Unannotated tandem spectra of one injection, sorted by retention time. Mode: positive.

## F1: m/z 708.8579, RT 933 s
mz,intensity
607.358,18
608.333,7
663.403,100
664.326,44
665.345,5

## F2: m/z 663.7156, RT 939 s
mz,intensity
495.240,13
496.266,4
549.274,7
550.241,5
551.295,67
552.299,25
553.275,7
607.326,100
608.283,29
609.319,6

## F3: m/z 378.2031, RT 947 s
mz,intensity
157.105,35
159.155,42
171.191,28
199.155,39
225.128,24
251.140,33
253.196,79
293.177,100
295.214,54
309.228,62

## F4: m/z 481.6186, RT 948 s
mz,intensity
325.197,12
326.206,3
355.183,100
356.209,23

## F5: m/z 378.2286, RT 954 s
mz,intensity
157.112,49
159.127,67
171.137,100
197.110,26
251.146,55
253.185,66
293.226,70
294.248,29
295.252,30
309.172,25

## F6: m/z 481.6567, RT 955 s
mz,intensity
283.135,5
325.209,17
355.195,100
356.202,23
453.261,4
465.273,4

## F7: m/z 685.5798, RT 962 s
mz,intensity
196.127,10
617.479,6
640.300,100
640.939,4
641.245,30
642.332,7
667.474,7
669.789,4
679.303,4
683.471,28

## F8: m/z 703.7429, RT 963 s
mz,intensity
389.144,86
390.214,15
419.180,52
420.169,18
563.482,61
569.308,100
570.403,36
685.450,26
687.299,11
701.468,28

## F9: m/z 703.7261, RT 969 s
mz,intensity
389.144,12
419.154,6
563.451,100
569.280,9
635.365,6
684.425,7
685.426,13
686.369,10
701.498,45
702.205,6

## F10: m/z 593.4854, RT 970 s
mz,intensity
449.271,15
509.278,18
573.458,46
574.292,17
575.411,20
576.366,22
577.383,16
582.813,18
589.368,27
591.410,100

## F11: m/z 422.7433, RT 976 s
mz,intensity
134.133,47
148.127,12
195.107,18
274.291,9
296.153,10
322.255,10
336.253,100
337.259,50
338.232,12
350.266,13

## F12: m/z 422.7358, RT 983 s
mz,intensity
134.146,86
135.144,9
148.122,20
296.191,23
322.208,16
336.218,100
337.261,56
338.333,11
350.259,10
351.229,7

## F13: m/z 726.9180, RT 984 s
mz,intensity
413.348,4
543.338,3
547.317,4
561.230,10
562.287,3
663.375,4
680.895,6
681.419,100
682.343,45
683.286,10

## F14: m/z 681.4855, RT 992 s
mz,intensity
339.136,4
341.263,5
399.279,100
400.284,19
401.382,3
561.319,5
597.227,5
661.343,3
679.483,45
681.489,8

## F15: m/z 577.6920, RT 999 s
mz,intensity
265.309,55
279.303,38
295.246,37
322.187,38
406.104,45
531.253,40
558.506,50
559.101,57
559.514,100
560.246,60

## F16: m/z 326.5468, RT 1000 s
mz,intensity
158.083,28
158.907,97
185.232,34
241.225,49
250.804,50
255.145,70
281.073,32
293.116,33
308.210,100
323.959,28

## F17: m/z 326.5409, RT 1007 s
mz,intensity
137.084,18
158.881,19
184.088,31
186.794,14
187.216,100
241.266,39
281.155,15
304.047,19
305.209,14
308.298,17

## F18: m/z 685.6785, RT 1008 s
mz,intensity
196.147,13
214.119,7
427.263,6
586.345,25
587.289,7
640.299,100
641.274,38
642.293,10
667.586,6
683.372,30

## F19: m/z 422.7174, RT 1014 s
mz,intensity
134.079,4
148.123,14
162.146,3
195.087,4
322.257,11
336.266,100
337.227,26
338.236,4
350.246,5
351.276,8

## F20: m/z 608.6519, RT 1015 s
mz,intensity
198.178,74
294.116,86
327.249,82
495.200,100
547.213,82
577.916,86
580.454,98
582.147,70
589.478,69
590.194,85

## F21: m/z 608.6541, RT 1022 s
mz,intensity
327.139,41
354.348,69
355.028,100
422.269,64
424.258,42
547.357,43
590.419,77
591.456,39
592.439,45
606.332,48

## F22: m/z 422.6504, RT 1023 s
mz,intensity
134.110,7
148.145,8
195.100,39
296.220,6
322.242,12
336.264,100
337.260,25
338.261,5
350.222,6
377.160,25

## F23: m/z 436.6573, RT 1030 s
mz,intensity
134.121,28
148.087,13
195.103,19
239.088,8
336.268,45
337.246,19
350.271,100
351.276,33
364.323,13
391.228,12

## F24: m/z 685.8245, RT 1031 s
mz,intensity
196.190,9
429.097,4
617.541,5
640.282,100
641.286,37
642.173,5
666.588,6
667.554,4
683.400,28
684.255,6

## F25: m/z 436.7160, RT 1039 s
mz,intensity
134.148,16
148.135,18
195.089,28
336.233,88
337.248,33
350.296,100
351.309,47
364.304,13
391.041,13
391.263,12

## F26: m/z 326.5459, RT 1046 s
mz,intensity
158.962,35
187.227,100
232.958,24
241.269,37
263.148,20
265.330,38
280.961,21
303.886,25
304.742,29
307.241,21

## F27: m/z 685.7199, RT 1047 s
mz,intensity
355.022,20
429.035,68
429.994,29
431.093,12
640.337,100
641.278,29
666.607,50
667.512,22
668.615,12
683.409,38

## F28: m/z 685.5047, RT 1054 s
mz,intensity
355.062,24
429.013,100
430.051,41
431.037,19
597.579,13
640.270,63
641.261,32
666.627,65
667.581,25
683.415,22

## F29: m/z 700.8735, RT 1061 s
mz,intensity
282.305,4
646.654,3
664.663,18
665.591,6
682.644,100
683.559,50
683.755,3
684.615,7

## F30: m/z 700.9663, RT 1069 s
mz,intensity
646.625,5
664.608,15
665.649,7
682.636,100
682.838,9
683.563,48
684.582,8

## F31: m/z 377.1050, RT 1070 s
mz,intensity
157.145,24
171.115,28
197.146,18
249.100,32
251.200,100
252.119,16
253.170,21
293.195,55
294.199,16
307.199,27

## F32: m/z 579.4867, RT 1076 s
mz,intensity
257.084,81
267.255,74
452.303,65
528.647,81
536.746,100
539.174,80
539.537,83
548.275,69
557.095,64
560.723,71

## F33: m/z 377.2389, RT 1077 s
mz,intensity
159.115,21
171.109,17
183.129,16
197.111,20
249.191,26
250.115,13
251.117,100
252.125,26
269.205,13
293.174,59

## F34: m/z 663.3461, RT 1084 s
mz,intensity
336.187,19
449.263,14
495.200,15
549.264,32
550.304,15
551.303,64
552.218,15
607.322,100
608.306,32
647.397,9

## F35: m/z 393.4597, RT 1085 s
mz,intensity
251.138,18
267.143,34
268.142,100
269.223,36
293.184,9
335.284,9
374.236,12
375.283,20
376.274,72
379.284,9

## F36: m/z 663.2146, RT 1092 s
mz,intensity
336.157,21
495.227,14
496.185,10
549.260,26
550.245,21
551.241,72
552.257,32
607.307,100
608.339,45
647.350,20

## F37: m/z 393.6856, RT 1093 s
mz,intensity
251.121,25
267.128,26
268.148,100
269.187,45
335.250,19
374.185,13
375.207,18
376.247,72
377.079,13
377.285,20

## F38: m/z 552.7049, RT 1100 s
mz,intensity
361.889,100
362.887,11
455.197,14
490.694,12
491.121,13
491.851,16
523.014,11
523.302,11
523.671,16
552.705,22

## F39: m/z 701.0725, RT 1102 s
mz,intensity
282.271,4
646.635,4
664.647,11
665.570,9
666.645,3
682.618,100
683.064,3
683.598,50
684.632,15

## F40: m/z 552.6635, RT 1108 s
mz,intensity
359.886,10
361.879,100
362.882,13
490.327,12
490.663,13
491.118,10
491.784,14
493.959,9
523.402,12
523.797,11

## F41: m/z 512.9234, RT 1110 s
mz,intensity
455.263,80
485.529,81
491.006,56
491.802,54
492.033,80
492.544,63
492.926,55
493.374,80
494.508,60
494.844,100

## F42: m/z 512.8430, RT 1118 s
mz,intensity
455.221,100
471.689,68
489.791,55
490.277,50
491.112,70
493.250,71
494.072,45
494.738,54
495.103,70
504.078,46

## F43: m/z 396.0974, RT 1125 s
mz,intensity
251.179,25
253.163,54
269.140,48
271.177,47
311.202,32
337.268,42
363.291,100
376.217,51
377.279,52
378.297,70

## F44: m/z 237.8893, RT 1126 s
mz,intensity
139.135,6
192.014,12
206.045,100
207.047,10
213.873,9
215.863,6
217.969,32
219.114,16
220.881,6
235.860,25

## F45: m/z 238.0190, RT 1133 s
mz,intensity
143.084,3
175.046,6
190.953,10
192.077,4
206.063,100
207.923,6
217.025,6
217.920,18
218.866,6
236.005,12

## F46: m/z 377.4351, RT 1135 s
mz,intensity
157.084,19
159.104,24
171.102,39
197.154,23
211.066,12
251.131,100
252.129,16
253.220,24
293.197,19
332.827,12

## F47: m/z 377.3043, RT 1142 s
mz,intensity
157.105,33
159.110,20
171.140,30
197.071,24
251.211,100
252.155,12
253.153,29
293.124,26
307.255,13
361.289,17

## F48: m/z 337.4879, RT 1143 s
mz,intensity
143.076,32
189.022,79
190.094,13
205.053,100
206.097,17
221.081,16
231.074,31
248.977,38
267.067,96
268.035,14

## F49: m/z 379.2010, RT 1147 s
mz,intensity
157.092,46
159.078,29
171.078,27
199.103,37
251.167,53
253.132,100
255.180,30
293.099,40
295.219,90
309.218,64

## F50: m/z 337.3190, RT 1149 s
mz,intensity
143.047,28
189.036,75
190.006,5
205.067,100
206.059,17
221.004,15
231.045,38
249.077,39
267.025,86
268.045,18

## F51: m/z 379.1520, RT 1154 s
mz,intensity
157.104,27
159.125,31
171.123,18
185.074,28
197.087,23
239.296,24
253.123,100
281.252,29
295.165,66
309.201,53

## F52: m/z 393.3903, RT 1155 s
mz,intensity
209.108,9
226.032,11
228.090,9
267.158,19
268.160,100
269.204,37
309.224,10
335.237,25
375.216,11
376.260,14

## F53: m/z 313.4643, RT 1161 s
mz,intensity
107.108,18
109.145,31
111.142,40
159.125,19
163.178,20
169.182,51
239.153,26
244.834,34
257.234,100
298.085,29

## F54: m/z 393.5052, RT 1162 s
mz,intensity
171.082,10
211.114,12
225.107,16
251.111,17
267.120,21
268.139,100
269.151,58
270.221,15
284.208,12
335.277,30

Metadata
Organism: Fungi
Acquired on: amaZon X
Preparation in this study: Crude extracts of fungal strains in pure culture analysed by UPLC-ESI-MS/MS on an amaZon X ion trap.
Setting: root endosphere isolate
Method: UPLC-ESI-MS/MS, amaZon X
Material: crude extract of pure fungal culture
Dataset: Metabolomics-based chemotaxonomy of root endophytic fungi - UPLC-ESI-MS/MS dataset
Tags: Endophytes, Fungi
